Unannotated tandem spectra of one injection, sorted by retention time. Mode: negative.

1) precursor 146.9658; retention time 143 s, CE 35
m/z 61.9881/100.

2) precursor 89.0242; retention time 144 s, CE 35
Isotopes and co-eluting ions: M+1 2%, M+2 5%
m/z 63.0929/24 71.0757/18 75.9645/21 89.0241/100.

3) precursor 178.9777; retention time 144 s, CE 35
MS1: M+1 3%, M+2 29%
m/z 90.9978/100 134.9877/100 153.0591/13 156.9905/11 178.9777/20.

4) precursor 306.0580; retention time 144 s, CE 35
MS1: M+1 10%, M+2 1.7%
m/z 61.9881/100.

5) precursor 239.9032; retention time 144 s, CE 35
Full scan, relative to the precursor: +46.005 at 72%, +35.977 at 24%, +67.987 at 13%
m/z 73.3424/82 80.9260/87 125.3804/92 174.2780/100 198.1939/80.

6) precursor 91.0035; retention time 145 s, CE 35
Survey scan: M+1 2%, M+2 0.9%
m/z 55.6780/83 59.2912/96 60.2857/100 73.2761/94 88.0565/87.

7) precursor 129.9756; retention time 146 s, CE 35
m/z 61.9881/100.

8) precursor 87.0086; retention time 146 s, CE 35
m/z 51.6203/100 56.0378/70 56.3355/78 77.6366/89 79.4821/72.

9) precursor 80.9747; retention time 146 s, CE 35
m/z 51.1775/68 55.2581/66 56.6663/65 62.1087/66 66.2352/70 69.8166/100 70.1188/60.

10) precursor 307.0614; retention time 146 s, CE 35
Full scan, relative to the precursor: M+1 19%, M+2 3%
m/z 61.9881/100.

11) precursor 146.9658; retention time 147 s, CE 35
m/z 61.9881/100.

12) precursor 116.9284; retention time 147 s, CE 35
m/z 73.0291/13 99.9255/100 116.9282/69.

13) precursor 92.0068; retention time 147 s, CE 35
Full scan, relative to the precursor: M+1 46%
m/z 51.5274/88 51.6163/96 56.4517/78 62.8688/79 78.7949/100.

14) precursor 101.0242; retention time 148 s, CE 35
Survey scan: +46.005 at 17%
m/z 58.4348/100 73.1304/87 99.5226/95 101.0238/89.

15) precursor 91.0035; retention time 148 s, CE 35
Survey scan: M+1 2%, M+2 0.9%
m/z 50.6749/100 52.5498/100 53.2285/88 55.3811/87 66.3095/98.

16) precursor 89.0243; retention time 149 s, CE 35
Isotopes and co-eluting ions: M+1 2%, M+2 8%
m/z 52.7600/15 60.2692/13 61.4207/15 67.8789/14 75.9565/18 89.0241/100.

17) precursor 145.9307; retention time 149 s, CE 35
m/z 60.6819/68 61.9880/100 63.4494/73 72.8159/73 94.1289/74 94.6057/66 119.9905/66 125.3099/75.

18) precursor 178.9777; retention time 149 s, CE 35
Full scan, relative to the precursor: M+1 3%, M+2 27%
m/z 68.4865/10 68.5947/9 70.2236/12 72.2457/9 75.3680/9 76.5620/14 90.9979/60 134.9877/100 155.6783/11 173.5548/46.

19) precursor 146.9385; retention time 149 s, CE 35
m/z 61.9881/100.

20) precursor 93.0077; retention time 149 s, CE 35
m/z 50.2209/77 51.7302/70 52.2530/71 58.5359/72 62.6436/100 66.6955/84 73.1423/85 79.1122/70 82.7651/80.

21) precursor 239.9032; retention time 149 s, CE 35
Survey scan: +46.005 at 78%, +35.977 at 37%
m/z 53.2301/79 54.0860/93 54.8223/86 57.6890/77 58.4554/89 61.2110/86 72.6180/81 75.7466/82 80.7536/84 81.7085/86 122.3104/82 140.2247/88 157.6949/100 225.8978/84.

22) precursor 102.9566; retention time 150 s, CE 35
m/z 51.3533/78 88.2826/100 94.7744/88.

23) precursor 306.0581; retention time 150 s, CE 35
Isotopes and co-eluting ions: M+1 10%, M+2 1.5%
m/z 61.9881/100.

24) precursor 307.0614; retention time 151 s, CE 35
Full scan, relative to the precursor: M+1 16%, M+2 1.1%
m/z 61.9881/100.

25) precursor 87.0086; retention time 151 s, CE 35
m/z 51.1161/93 53.0926/100 53.5810/100 55.6488/90 56.2167/88 57.8509/100 60.3240/87 61.4354/89 61.9988/91 68.8864/92 76.7793/95 77.0227/86.

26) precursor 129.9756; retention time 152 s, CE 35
m/z 61.9881/100.

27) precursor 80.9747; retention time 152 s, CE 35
m/z 50.1143/97 50.2588/100 51.5909/100.

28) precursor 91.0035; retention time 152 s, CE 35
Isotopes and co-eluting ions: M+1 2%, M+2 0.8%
m/z 67.0471/86 71.8957/100 83.9261/86.

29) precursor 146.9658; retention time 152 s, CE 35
m/z 61.9881/100.

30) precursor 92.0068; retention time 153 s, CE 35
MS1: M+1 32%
m/z 51.9429/96 55.9555/100 87.9994/92.

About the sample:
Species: Vibrio cholerae
Acquired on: Thermo Fusion Orbitrap
Sample: material: bacterial cells; strain: N16961 background; method: rp neg; sample source: Bacterial origin; factor: mutanat
Dataset: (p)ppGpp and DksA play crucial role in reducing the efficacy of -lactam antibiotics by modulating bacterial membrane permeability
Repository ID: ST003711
